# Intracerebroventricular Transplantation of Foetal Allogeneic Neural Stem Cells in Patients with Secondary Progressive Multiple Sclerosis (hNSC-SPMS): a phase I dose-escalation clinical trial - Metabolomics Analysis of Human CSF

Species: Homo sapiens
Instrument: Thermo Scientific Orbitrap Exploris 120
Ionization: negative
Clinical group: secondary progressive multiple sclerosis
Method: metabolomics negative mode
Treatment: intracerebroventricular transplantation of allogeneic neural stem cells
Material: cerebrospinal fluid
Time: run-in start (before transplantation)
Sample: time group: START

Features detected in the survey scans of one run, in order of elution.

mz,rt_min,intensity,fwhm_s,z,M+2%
183.005,1.80,9.1e4,1,-,-
221.082,1.80,1.3e6,1,-,-
183.103,1.80,5.0e5,1,1,-
185.075,1.80,2.9e5,1,-,-
213.113,1.80,9.9e4,2,-,-
255.124,1.80,7.2e4,3,-,-
275.150,1.80,6.5e4,1,-,-
214.145,1.81,4.5e5,1,-,-
192.083,1.81,2.0e5,1,-,-
203.129,1.81,6.9e4,2,-,-
299.104,1.81,4.8e5,1,-,-
162.020,1.81,1.9e5,1,-,-
164.035,1.81,1.8e5,2,-,-
417.213,1.81,1.4e5,1,-,-
257.139,1.81,1.1e5,2,-,-
211.098,1.81,7.4e4,2,-,-
301.166,1.82,4.2e5,1,-,-
245.139,1.82,2.6e5,1,-,-
180.067,1.82,1.4e5,1,-,-
227.129,1.82,1.1e5,4,-,-
263.060,1.82,1.1e5,1,-,-
239.129,1.82,1.0e5,2,-,-
269.140,1.82,8.0e4,4,-,-
253.145,1.82,8.7e5,1,-,-
148.040,1.82,8.4e5,1,-,-
278.995,1.82,3.7e5,1,-,-
173.118,1.82,2.9e5,2,-,-
226.007,1.82,2.3e5,1,-,-
359.171,1.82,1.8e5,1,-,-
241.574,1.82,1.8e5,1,-,-
91.022,1.82,1.7e5,2,-,-
280.992,1.82,1.6e5,1,-,-
289.166,1.82,1.3e5,1,-,-
247.072,1.82,1.2e5,1,-,-
243.124,1.82,9.7e4,5,-,-
259.155,1.82,7.4e4,5,-,-
299.186,1.82,6.3e4,2,-,-
99.009,1.82,6.3e4,11,-,-
431.229,1.83,6.6e5,1,-,-
229.145,1.83,5.2e5,1,-,-
497.167,1.83,4.7e5,1,-,-
249.078,1.83,4.3e5,1,-,-
115.076,1.83,3.8e5,2,-,-
149.061,1.83,3.6e5,1,-,-
241.144,1.83,1.9e5,2,-,-
153.103,1.83,1.7e5,1,-,-
345.156,1.83,1.0e5,1,-,-
235.101,1.83,9.4e4,2,-,-
228.161,1.83,8.5e5,1,-,-
255.088,1.83,6.6e5,1,-,-
180.056,1.83,3.6e5,1,-,-
162.046,1.83,3.6e5,1,-,-
163.025,1.83,2.4e5,1,-,-
225.113,1.83,2.1e5,1,-,-
215.033,1.83,1.2e5,1,-,-
207.103,1.83,1.2e5,2,-,-
157.069,1.83,1.1e5,3,-,-
303.145,1.83,1.0e5,2,-,-
136.863,1.83,8.7e4,1,-,-
207.051,1.83,7.6e4,2,-,-
197.118,1.83,7.6e4,5,-,-
185.082,1.83,1.4e5,4,-,-
219.088,1.83,1.1e5,2,-,-
545.318,1.83,8.6e4,2,-,-
181.087,1.83,6.5e4,3,-,-
300.048,1.84,1.0e5,4,-,-
167.020,1.84,1.2e6,1,-,-
285.134,1.84,8.5e5,2,1,-
228.041,1.84,5.2e5,1,-,-
229.038,1.84,3.8e5,1,-,-
175.080,1.84,1.7e5,3,-,-
321.068,1.84,1.5e5,5,-,-
209.082,1.84,1.0e5,2,-,-
94.981,1.84,1.0e5,4,-,-
377.076,1.84,8.4e4,4,-,-
363.060,1.84,7.6e4,4,-,-
243.160,1.85,1.3e6,1,-,-
162.056,1.85,7.0e5,1,-,-
126.965,1.85,5.8e5,2,-,-
249.153,1.85,2.0e5,1,-,-
237.044,1.85,1.4e5,2,-,-
211.061,1.85,1.3e5,2,-,-
93.001,1.85,9.7e4,4,-,-
380.051,1.85,7.0e4,3,-,-
231.088,1.85,6.9e4,1,-,-
223.101,1.85,6.9e4,5,-,-
225.008,1.85,3.6e5,1,-,-
225.124,1.85,2.3e5,1,-,-
115.040,1.85,1.5e5,38,-,-
163.076,1.85,6.1e4,5,-,-
221.067,1.86,8.1e5,4,-,-
103.040,1.86,3.2e5,30,-,-
300.043,1.86,2.9e5,4,1,-
301.041,1.86,2.2e5,4,-,-
87.009,1.86,1.7e5,53,-,-
201.113,1.86,1.7e5,1,-,-
267.160,1.86,1.2e5,2,-,-
381.047,1.86,1.1e5,4,-,-
155.083,1.86,9.2e4,3,-,-
303.181,1.86,8.7e4,2,-,-
